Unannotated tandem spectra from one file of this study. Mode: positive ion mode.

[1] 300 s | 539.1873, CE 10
peaks = [(364.0495, 40), (363.0388, 96), (182.0813, 999)]

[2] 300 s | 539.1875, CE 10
peaks = [(364.0482, 58), (363.0389, 61), (182.0813, 999)]

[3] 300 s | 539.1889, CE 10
peaks = [(364.0496, 46), (363.0395, 63), (182.0816, 999)]

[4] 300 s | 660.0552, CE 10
peaks = [(660.0547, 270), (574.3521, 46), (512.6611, 50), (484.0591, 44), (484.0230, 999), (460.9434, 44), (449.9653, 45), (414.0703, 85), (396.0612, 51), (285.2696, 46), (271.8571, 45), (204.0625, 46), (178.2263, 97), (133.1150, 48)]

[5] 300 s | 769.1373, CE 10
peaks = [(593.1066, 440), (430.0421, 42), (417.0742, 365), (412.0325, 999), (254.0110, 38), (182.0810, 55)]

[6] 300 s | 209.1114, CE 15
peaks = [(149.0796, 33), (131.0693, 106), (103.0749, 98), (61.0400, 999), (59.0495, 191)]

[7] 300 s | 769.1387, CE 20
peaks = [(430.0433, 50), (417.0746, 565), (412.0328, 999), (324.0167, 39), (310.0012, 49), (308.0218, 55), (296.0218, 190), (254.0112, 639)]

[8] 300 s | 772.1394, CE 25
peaks = [(420.0740, 999), (419.0762, 116), (415.0320, 743), (414.0341, 123), (405.0503, 347), (339.0156, 78), (327.0158, 84), (311.0205, 183), (299.0206, 472), (298.0226, 138), (275.0203, 62), (257.0095, 961), (256.0120, 247), (182.0819, 74)]

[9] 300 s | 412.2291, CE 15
peaks = [(412.2294, 999), (58.0654, 417)]

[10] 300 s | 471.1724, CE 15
peaks = [(412.0321, 58), (411.0260, 30), (114.0663, 999)]

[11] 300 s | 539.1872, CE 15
peaks = [(363.0394, 76), (182.0811, 999)]

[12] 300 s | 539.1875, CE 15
peaks = [(364.0486, 56), (363.0395, 88), (182.0813, 999)]

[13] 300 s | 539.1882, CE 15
peaks = [(364.0472, 114), (363.0387, 105), (182.0816, 999), (178.2260, 34)]

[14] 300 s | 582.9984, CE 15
peaks = [(582.9984, 155), (521.0501, 50), (503.0410, 999), (423.0842, 42), (306.0019, 81), (204.0631, 44)]

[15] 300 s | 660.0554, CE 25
peaks = [(484.0226, 421), (422.0766, 568), (414.0711, 469), (404.0658, 999), (396.0610, 459), (360.0388, 147), (354.0503, 141), (336.0396, 618), (334.0605, 230), (316.0494, 117), (308.0447, 338), (280.0497, 185), (256.0493, 190), (238.0390, 390)]

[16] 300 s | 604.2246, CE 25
peaks = [(604.2246, 95), (451.0286, 39), (428.1906, 85), (428.0839, 119), (410.1809, 46), (367.1410, 68), (346.0982, 39), (265.0599, 258), (247.1291, 277), (247.0493, 999), (240.0619, 41), (201.1237, 54), (191.1070, 185), (182.0813, 237)]

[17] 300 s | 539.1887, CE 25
peaks = [(182.0816, 999)]

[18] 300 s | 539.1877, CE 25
peaks = [(364.0478, 102), (363.0412, 76), (182.0816, 999), (108.0448, 31)]

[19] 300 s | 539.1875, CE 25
peaks = [(363.0409, 49), (182.0813, 999)]

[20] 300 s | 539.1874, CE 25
peaks = [(364.0485, 49), (363.0412, 81), (182.0813, 999), (178.2257, 36), (108.0445, 34)]

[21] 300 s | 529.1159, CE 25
peaks = [(367.0911, 34), (353.0845, 46), (349.0508, 999), (321.0089, 54)]

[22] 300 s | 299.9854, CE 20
peaks = [(299.9852, 486), (258.0064, 92), (256.0496, 196), (254.0340, 63), (242.0337, 264), (241.0259, 51), (238.0389, 477), (236.0235, 66), (224.0232, 690), (223.0604, 58), (206.0127, 999), (134.0127, 88), (116.0021, 101), (97.9916, 53)]

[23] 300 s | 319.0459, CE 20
peaks = [(297.0270, 33), (296.0684, 36), (296.0295, 999), (278.0566, 61), (278.0193, 67), (273.2221, 46), (273.0513, 52), (273.0138, 49), (255.0406, 128), (255.0029, 65)]

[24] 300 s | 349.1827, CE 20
peaks = [(349.1840, 999), (339.9650, 9), (321.0090, 16), (304.8858, 9), (289.7141, 10), (221.0034, 26), (208.2388, 9), (202.1279, 38), (201.1237, 30), (196.8276, 8), (178.2275, 24), (173.0186, 35), (121.8781, 9)]

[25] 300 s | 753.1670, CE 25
peaks = [(414.0709, 382), (401.1021, 162), (396.0603, 454), (378.0497, 104), (360.0391, 206), (354.0497, 198), (336.0391, 999), (334.0599, 412), (316.0492, 163), (308.0442, 796), (292.0492, 150), (280.0492, 325), (256.0492, 276), (238.0386, 553)]

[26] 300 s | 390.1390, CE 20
peaks = [(390.1404, 323), (372.1679, 34), (285.0393, 45), (284.0163, 54), (228.0262, 39), (214.1075, 999)]

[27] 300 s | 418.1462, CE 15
peaks = [(182.0814, 999)]

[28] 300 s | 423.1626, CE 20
peaks = [(423.1626, 999), (405.1502, 70), (364.1027, 36), (342.9905, 18), (328.9611, 48), (290.1229, 18), (248.1301, 16), (247.1440, 47), (247.1287, 228), (229.1178, 36), (201.1230, 129), (188.0700, 41), (60.0801, 24), (58.0645, 17)]

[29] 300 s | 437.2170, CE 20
peaks = [(437.2174, 999), (434.0891, 16), (412.3865, 18), (395.0060, 26), (382.1298, 17), (379.0381, 15), (376.9966, 37), (333.0617, 35), (315.0505, 71), (297.0412, 19), (258.2708, 17), (217.1052, 24), (74.9802, 17), (70.9575, 15)]

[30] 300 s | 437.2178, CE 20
peaks = [(437.2173, 999), (414.0714, 31), (354.0502, 25), (336.0404, 59), (334.0599, 24), (326.0551, 21), (308.0453, 72), (298.0337, 30), (292.0503, 16), (280.0496, 24), (256.0492, 63), (243.1011, 42), (238.0386, 61), (217.1047, 42)]

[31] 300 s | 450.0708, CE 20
peaks = [(450.0742, 373), (370.1173, 999), (269.0180, 32), (269.0004, 52), (259.0335, 35), (207.0539, 130), (189.0438, 85)]

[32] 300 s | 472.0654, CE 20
peaks = [(412.0328, 587), (391.9403, 101), (336.0174, 85), (324.0157, 71), (310.0004, 107), (308.0214, 170), (296.0376, 66), (296.0197, 433), (254.0112, 999), (188.9599, 68), (182.0811, 88), (178.2261, 82), (115.0694, 95), (114.0663, 663)]

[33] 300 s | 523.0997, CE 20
peaks = [(443.0580, 167), (395.0515, 194), (365.0778, 911), (353.0415, 163), (347.0669, 999), (343.0350, 237), (335.0305, 166), (333.0510, 95), (301.0236, 402), (297.0515, 214), (283.0132, 618), (279.0410, 176), (255.0184, 225), (227.0233, 280)]

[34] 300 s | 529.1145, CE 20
peaks = [(367.0913, 119), (361.0072, 203), (353.0840, 118), (349.0796, 77), (349.0509, 999), (280.9955, 72)]

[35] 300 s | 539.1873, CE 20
peaks = [(364.0486, 91), (363.0396, 163), (358.1138, 40), (182.0813, 999), (181.0722, 48)]

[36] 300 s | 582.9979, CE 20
peaks = [(521.0532, 50), (503.0411, 999), (423.0841, 240), (306.0027, 51), (204.0635, 47)]

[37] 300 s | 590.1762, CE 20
peaks = [(590.1757, 87), (510.0609, 43), (419.1172, 35), (414.1439, 410), (409.1011, 210), (349.0811, 36), (319.0692, 37), (307.0048, 228), (306.0022, 374), (279.0748, 58), (251.0803, 313), (233.0699, 999), (204.0635, 47), (178.2253, 84)]

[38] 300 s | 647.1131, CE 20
peaks = [(598.8848, 65), (471.0819, 466), (464.4970, 70), (429.0356, 162), (397.7408, 76), (361.0451, 447), (343.0566, 70), (343.0343, 999), (313.0593, 367), (306.0027, 132), (301.0238, 368), (295.0497, 235), (283.0133, 478), (227.0234, 70)]

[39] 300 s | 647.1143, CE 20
peaks = [(501.0557, 71), (471.0821, 522), (429.0360, 98), (391.0200, 72), (361.0446, 520), (343.0344, 999), (325.0233, 70), (313.0601, 377), (306.0027, 78), (301.0237, 246), (295.0491, 290), (283.0134, 492), (227.0234, 143), (204.0633, 111)]

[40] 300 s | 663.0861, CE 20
peaks = [(487.0543, 105), (359.0060, 396), (358.9836, 38), (340.9964, 31), (329.0314, 165), (327.0692, 80), (311.0214, 999), (311.0005, 38), (181.0717, 32)]

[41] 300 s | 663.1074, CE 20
peaks = [(402.0775, 70), (380.0952, 488), (311.0217, 30), (306.0020, 999), (226.0447, 74), (204.0631, 141)]

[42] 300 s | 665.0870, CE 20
peaks = [(489.0539, 319), (379.0173, 53), (361.0066, 999), (342.9953, 40), (331.0323, 140), (313.0438, 34), (313.0220, 985), (312.0251, 37), (311.0213, 66), (280.9958, 49), (151.0365, 45), (129.0548, 31)]

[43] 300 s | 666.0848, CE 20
peaks = [(490.0535, 247), (380.0146, 59), (362.0049, 994), (361.0077, 140), (349.0486, 33), (346.9251, 39), (343.9938, 56), (332.0300, 347), (314.0200, 999), (313.0220, 111), (221.1459, 30), (129.0546, 31)]

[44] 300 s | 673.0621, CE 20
peaks = [(430.0426, 30), (417.0745, 999), (412.0323, 727), (402.0504, 39), (334.0630, 30), (316.0523, 37), (308.0221, 32), (296.0208, 97), (254.0112, 345), (204.0627, 40)]

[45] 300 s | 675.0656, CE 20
peaks = [(595.1110, 37), (432.0427, 96), (419.0752, 999), (417.0737, 70), (414.0332, 542), (412.0325, 38), (318.1666, 33), (310.0219, 46), (306.0009, 35), (298.0225, 146), (256.0111, 179), (204.0629, 84), (182.0812, 43)]

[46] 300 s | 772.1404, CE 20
peaks = [(433.0435, 75), (420.0740, 999), (419.0756, 133), (415.0321, 980), (414.0337, 124), (313.0002, 38), (311.0213, 56), (299.0207, 172), (298.0224, 72), (275.0200, 36), (257.0096, 539), (256.0123, 81), (182.0816, 49)]

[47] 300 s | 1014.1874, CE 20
peaks = [(912.8869, 58), (709.1252, 63), (657.0907, 71), (527.0452, 66), (481.0591, 999), (396.0603, 100), (380.0954, 143), (317.9949, 83), (306.0009, 75), (301.0810, 56), (219.9767, 59), (204.0633, 133), (182.0812, 70), (74.9684, 68)]

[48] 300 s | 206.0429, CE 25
peaks = [(206.0430, 732), (163.9520, 98), (149.0715, 168), (138.9814, 999), (134.9866, 122), (134.9618, 113), (120.9708, 678), (120.0448, 193), (119.9732, 307), (116.9759, 123), (116.0532, 157), (93.9599, 124), (90.9719, 161), (72.9613, 157)]

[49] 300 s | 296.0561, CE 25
peaks = [(254.0343, 293), (236.0236, 999), (229.0150, 33), (226.9991, 186), (218.0130, 63), (211.0044, 78), (208.0287, 82), (163.0030, 55), (153.0662, 46), (144.9927, 51), (135.0558, 49), (134.0605, 115), (84.9600, 106)]

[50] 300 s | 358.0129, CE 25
peaks = [(353.0072, 98), (335.9995, 46), (334.9966, 999), (316.9858, 216), (278.0366, 49), (273.0500, 196), (255.0394, 102), (234.0464, 112), (216.0357, 53), (182.0801, 58)]

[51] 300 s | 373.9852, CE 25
peaks = [(350.9687, 40), (332.9572, 42), (272.0151, 43), (271.0122, 675), (270.0041, 68), (254.0048, 59), (253.0016, 999)]

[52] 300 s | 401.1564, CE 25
peaks = [(386.0795, 222), (336.9669, 84), (298.0013, 135), (282.9778, 94), (280.9960, 156), (279.9913, 92), (257.0103, 87), (226.0457, 91), (225.0739, 818), (221.0039, 85), (202.9853, 92), (182.0815, 999), (164.0707, 216), (130.0502, 563)]

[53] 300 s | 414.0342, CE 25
peaks = [(338.0177, 87), (326.0178, 80), (310.0228, 240), (308.0446, 49), (298.0227, 436), (284.0072, 36), (267.0155, 69), (266.0079, 51), (257.0202, 330), (256.0120, 999), (239.0092, 219), (238.0392, 48), (238.0014, 123), (226.0013, 44)]

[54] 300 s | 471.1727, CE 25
peaks = [(455.9711, 53), (295.0784, 85), (295.0444, 93), (294.0406, 65), (254.0107, 68), (178.2248, 47), (114.0664, 999)]

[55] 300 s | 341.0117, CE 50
peaks = [(271.0125, 133), (259.0363, 138), (256.0492, 64), (253.0019, 151), (241.0258, 999), (238.0387, 141), (224.0230, 69), (223.0153, 523), (206.0125, 101), (205.0049, 72), (134.0126, 422), (132.9697, 36), (116.0021, 578), (97.9915, 289)]

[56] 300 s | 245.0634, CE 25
peaks = [(245.0634, 999), (227.1221, 9), (187.0579, 57)]

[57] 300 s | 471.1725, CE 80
peaks = [(221.9846, 33), (210.9927, 39), (196.9771, 230), (195.9692, 40), (193.9897, 36), (164.0706, 136), (151.0502, 40), (133.9772, 41), (131.9742, 58), (114.0663, 999), (108.0444, 36), (86.0712, 31)]

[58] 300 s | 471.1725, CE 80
peaks = [(238.9877, 42), (221.9847, 42), (210.9925, 42), (196.9771, 252), (193.9898, 35), (179.0022, 38), (164.0706, 146), (151.0501, 48), (131.9742, 87), (114.0664, 999), (108.0443, 47), (95.0492, 40), (86.0711, 38), (70.0652, 36)]

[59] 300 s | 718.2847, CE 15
peaks = [(702.2297, 61), (649.0869, 62), (563.9735, 63), (542.0828, 65), (428.9496, 71), (361.1737, 92), (360.0098, 56), (292.1027, 350), (275.0968, 88), (274.0931, 999), (269.9317, 57), (204.0627, 59), (189.8533, 61), (182.0812, 57)]

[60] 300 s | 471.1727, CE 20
peaks = [(412.0326, 45), (321.0296, 44), (296.0212, 35), (295.0137, 34), (254.0112, 78), (114.0664, 999)]

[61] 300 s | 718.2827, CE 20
peaks = [(691.3169, 32), (488.2342, 117), (366.0477, 93), (361.1719, 63), (292.1026, 241), (275.0956, 63), (274.0920, 999), (256.0816, 35), (204.0637, 32), (197.0439, 56), (182.0811, 100), (167.0337, 75), (121.0285, 35)]

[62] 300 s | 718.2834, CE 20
peaks = [(488.2368, 108), (414.0347, 46), (366.0491, 100), (361.1721, 76), (292.1030, 213), (275.0953, 62), (274.0924, 999), (256.0818, 57), (204.0867, 36), (204.0634, 58), (197.0448, 68), (182.0813, 91), (167.0338, 83), (163.0970, 34)]

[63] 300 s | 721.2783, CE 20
peaks = [(721.2757, 999), (712.7742, 75), (712.2676, 82), (599.2418, 154), (460.1698, 115), (401.1787, 123), (316.1146, 171), (274.0923, 77), (245.0772, 495), (243.1095, 239), (217.0821, 241), (204.0633, 77), (182.0814, 90), (110.0716, 71)]

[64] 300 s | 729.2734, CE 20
peaks = [(702.6224, 52), (584.2318, 65), (583.7282, 252), (574.4990, 54), (488.2360, 107), (476.1366, 72), (438.1767, 123), (429.3629, 53), (315.0891, 63), (314.0849, 999), (292.1028, 147), (274.0924, 579), (208.7655, 55), (116.0709, 75)]

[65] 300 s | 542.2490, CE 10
peaks = [(542.2474, 999), (536.5790, 222), (536.2447, 285), (503.8949, 159), (461.2207, 88), (366.0492, 415), (359.0052, 181), (343.1617, 68), (287.1435, 82), (286.1396, 853), (285.1938, 69), (244.0923, 441), (210.2691, 69), (116.0707, 726)]

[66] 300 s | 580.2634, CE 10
peaks = [(580.2624, 430), (574.5958, 58), (574.2610, 44), (358.1367, 114), (286.1398, 226), (230.0773, 119), (223.1079, 999), (178.2269, 35), (116.0707, 214)]

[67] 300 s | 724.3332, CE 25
peaks = [(595.2856, 162), (442.2277, 244), (388.1441, 694), (371.1168, 176), (370.1335, 149), (360.1491, 184), (274.1007, 126), (259.1009, 286), (202.0791, 999), (174.0840, 409), (157.0573, 118), (88.0356, 135), (87.0515, 129), (70.0613, 242)]

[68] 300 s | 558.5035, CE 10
peaks = [(558.5029, 999), (554.2494, 161), (554.0012, 135), (515.8998, 73), (515.5710, 147), (510.5320, 69), (467.0803, 63), (455.7050, 82), (353.2648, 64), (253.2338, 65), (177.1491, 64), (163.1671, 65), (143.0791, 63), (77.0204, 62)]

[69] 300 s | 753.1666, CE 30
peaks = [(401.1019, 93), (360.0389, 159), (354.0494, 110), (336.0389, 580), (334.0596, 259), (326.0546, 110), (320.0440, 85), (316.0490, 117), (308.0439, 999), (292.0490, 173), (280.0490, 392), (266.0333, 87), (256.0489, 337), (238.0383, 705)]

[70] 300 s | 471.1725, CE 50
peaks = [(254.0104, 77), (185.0118, 46), (164.0707, 122), (114.0664, 999), (84.0808, 31), (70.0651, 33)]

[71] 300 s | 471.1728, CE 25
peaks = [(296.0215, 43), (295.0136, 32), (254.0113, 81), (114.0664, 999)]

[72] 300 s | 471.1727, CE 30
peaks = [(308.0221, 31), (296.0217, 58), (295.0135, 41), (254.0112, 89), (114.0663, 999)]

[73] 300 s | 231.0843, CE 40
peaks = [(231.0844, 999), (173.0788, 289), (160.9852, 150), (158.9876, 30), (108.1308, 28), (84.0809, 104)]

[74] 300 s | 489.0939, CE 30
peaks = [(447.0720, 225), (429.0617, 300), (403.0819, 97), (377.1030, 115), (372.0397, 321), (360.0528, 69), (359.0918, 316), (354.0290, 466), (288.0390, 129), (270.0290, 999), (244.0498, 110), (226.0390, 88), (150.0553, 379), (121.0289, 101)]

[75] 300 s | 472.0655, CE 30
peaks = [(392.0596, 78), (336.0159, 145), (324.0163, 95), (317.9951, 45), (310.0016, 41), (308.0215, 298), (296.1496, 57), (296.0217, 721), (278.0119, 45), (254.0113, 999), (167.0322, 38), (164.0707, 105), (115.0695, 69), (114.0664, 663)]

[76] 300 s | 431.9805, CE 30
peaks = [(414.0485, 30), (389.0527, 89), (371.0426, 53), (361.0578, 155), (343.0472, 187), (334.9966, 220), (334.0473, 43), (316.9859, 172), (254.0091, 68), (251.9939, 36), (182.0752, 55), (181.0716, 999)]

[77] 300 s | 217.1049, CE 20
peaks = [(217.1049, 999)]

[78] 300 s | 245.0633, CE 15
peaks = [(245.0634, 999), (187.0579, 7)]

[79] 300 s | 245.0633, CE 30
peaks = [(245.0633, 999), (227.1220, 30), (187.0578, 150), (181.0974, 9), (117.0852, 17)]

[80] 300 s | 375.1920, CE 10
peaks = [(375.1919, 999)]

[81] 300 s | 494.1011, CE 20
peaks = [(494.1008, 524), (414.1440, 771), (313.0268, 46), (251.0806, 255), (233.0700, 999)]

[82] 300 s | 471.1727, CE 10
peaks = [(471.1735, 48), (412.0327, 123), (411.0239, 51), (114.0663, 999)]

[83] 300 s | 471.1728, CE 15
peaks = [(412.0329, 102), (411.0242, 49), (321.0299, 39), (254.0115, 44), (114.0664, 999)]

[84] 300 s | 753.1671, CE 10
peaks = [(753.1667, 142), (577.1345, 999), (572.0932, 36), (414.0710, 138), (396.0605, 249), (336.0394, 38), (182.0814, 35)]

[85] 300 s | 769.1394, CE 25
peaks = [(417.0747, 480), (412.0329, 479), (402.0512, 99), (352.0119, 43), (336.0167, 67), (324.0168, 82), (310.0011, 59), (308.0218, 130), (296.0219, 428), (282.0062, 38), (254.0113, 999), (182.0813, 30)]

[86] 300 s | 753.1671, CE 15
peaks = [(577.1345, 954), (414.0712, 621), (401.1024, 115), (396.0606, 999), (378.0499, 50), (360.0392, 45), (354.0501, 60), (336.0394, 291), (334.0601, 154), (316.0495, 61), (308.0444, 68), (280.0495, 33), (238.0388, 40)]

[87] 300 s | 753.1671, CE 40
peaks = [(386.0789, 74), (336.0396, 126), (332.0446, 71), (326.0551, 108), (319.0368, 80), (308.0446, 965), (301.0261, 149), (292.0496, 156), (280.0496, 530), (266.0340, 124), (256.0496, 473), (241.0261, 144), (238.0390, 999), (223.0155, 68)]

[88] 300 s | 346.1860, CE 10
peaks = [(346.1859, 999), (170.0806, 8)]

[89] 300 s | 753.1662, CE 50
peaks = [(319.0360, 77), (308.0438, 361), (301.0254, 141), (280.0488, 343), (266.0332, 175), (259.0359, 104), (256.0488, 459), (241.0253, 722), (238.0382, 999), (223.0147, 376), (162.9909, 182), (144.9803, 275), (128.9854, 75), (126.9697, 92)]

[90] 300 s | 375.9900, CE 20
peaks = [(333.9686, 33), (314.0439, 79), (296.0332, 203), (279.0069, 111), (271.0382, 99), (254.0115, 999), (238.0038, 53), (229.1187, 58), (201.1238, 142), (183.0850, 61), (182.0816, 113), (148.0607, 41)]

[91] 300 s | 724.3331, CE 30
peaks = [(442.2291, 333), (388.1459, 154), (367.1972, 120), (272.1598, 254), (259.1029, 284), (242.1128, 192), (202.0815, 999), (184.0709, 130), (174.0865, 504), (171.0757, 191), (157.0600, 200), (88.0385, 157), (87.0544, 176), (70.0643, 376)]

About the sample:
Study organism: Homo sapiens
Study: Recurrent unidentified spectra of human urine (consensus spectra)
